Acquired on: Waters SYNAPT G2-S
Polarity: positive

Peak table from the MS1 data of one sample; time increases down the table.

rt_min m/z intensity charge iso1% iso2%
13.20 124.087 1.9e4 1 6 -
13.20 657.481 7.6e3 1 44 22
13.20 247.166 3.6e3 - - -
13.20 641.507 3.5e3 1 63 -
13.20 615.492 1.3e3 - - -
13.20 166.097 1.2e3 - - -
13.20 164.128 1.2e3 - - -
13.20 109.076 1.2e3 - - -
13.20 191.129 8.7e2 - - -
13.20 107.060 8.2e2 - - -
13.20 636.551 8.2e2 - - -
13.20 232.896 7.8e2 - - -
13.20 166.109 7.3e2 - - -
13.20 168.113 5.7e2 - - -
13.20 206.139 4.9e2 - - -
13.20 325.270 4.6e2 - - -
13.28 103.955 3.9e4 1 3 44
13.28 144.982 2.4e4 1 4 48
13.28 122.096 1.2e4 - - -
13.28 136.112 3.2e3 - - -
13.28 229.141 3.0e3 - - -
13.28 148.087 2.6e3 - - -
13.28 317.120 2.5e3 - - -
13.28 631.467 2.3e3 1 44 -
13.28 290.074 2.1e3 - - -
13.28 190.911 1.8e3 - - -
13.28 375.214 1.4e3 - - -
13.28 177.113 1.4e3 - - -
13.28 357.146 1.3e3 - - -
13.28 292.072 1.1e3 - - -
13.28 150.102 1.1e3 - - -
13.28 333.093 1.0e3 - - -
13.28 249.048 8.9e2 - - -
13.28 705.501 8.9e2 - - -
13.28 719.519 8.3e2 - - -
13.28 203.129 7.9e2 - - -
13.28 248.870 7.8e2 - - -
13.28 633.480 7.7e2 - - -
13.28 257.136 7.6e2 - - -
13.28 289.125 7.4e2 - - -
13.28 207.124 7.3e2 - - -
13.28 315.177 6.7e2 - - -
13.28 465.171 5.1e2 - - -
13.28 179.128 5.0e2 - - -
13.28 398.241 4.8e2 - - -
13.28 415.219 4.3e2 - - -
13.28 264.844 4.1e2 - - -
13.34 122.924 6.9e3 - - -
13.34 274.872 4.6e3 - - -
13.34 108.081 4.5e3 - - -
13.34 194.117 4.2e3 1 23 -
13.34 410.846 3.5e3 - - -
13.34 478.832 3.3e3 - - -
13.34 614.807 2.5e3 - - -
13.34 682.794 2.4e3 - - -
13.34 546.819 2.2e3 - - -
13.34 189.113 2.1e3 - - -
13.34 162.102 1.5e3 - - -
13.34 110.071 1.3e3 - - -
13.34 342.858 1.3e3 - - -
13.34 276.871 1.0e3 - - -
13.34 381.110 8.3e2 - - -
13.34 122.071 7.5e2 - - -
13.34 190.109 6.8e2 - - -
13.34 243.121 6.7e2 - - -
13.34 188.118 6.4e2 - - -
13.34 845.689 5.6e2 - - -
13.34 234.893 5.1e2 - - -
13.34 161.107 5.1e2 - - -
13.34 605.452 4.5e2 - - -
13.34 397.249 4.4e2 - - -
13.34 289.176 4.3e2 - - -
13.34 369.296 4.1e2 - - -
13.40 230.140 1.2e4 - - -
13.40 158.964 8.3e3 - - -
13.40 125.071 9.8e2 - - -
13.49 139.988 1.6e5 - - -
13.49 141.983 5.9e4 - - -
13.49 104.954 3.0e3 - - -
13.49 133.063 1.5e3 - - -
13.55 141.958 1.1e4 - - -
13.55 755.367 9.7e3 - - -
13.55 108.961 4.7e3 - - -
13.55 109.969 3.2e3 - - -
13.55 784.389 2.5e3 - - -
13.55 650.659 1.7e3 - - -
13.55 115.979 1.6e3 - - -
13.55 197.916 1.5e3 - - -
13.55 154.966 1.4e3 - - -
13.63 113.964 4.1e4 1 5 -
13.63 111.968 2.3e3 - - -
13.63 104.009 1.7e3 - - -
13.63 225.911 1.1e3 - - -
13.63 127.979 7.7e2 - - -
13.63 200.857 6.8e2 - - -
13.69 241.883 7.5e3 - - -
13.69 213.889 4.4e3 - - -
13.69 242.883 1.3e3 - - -
13.69 239.888 1.1e3 - - -
13.69 291.865 8.3e2 - - -
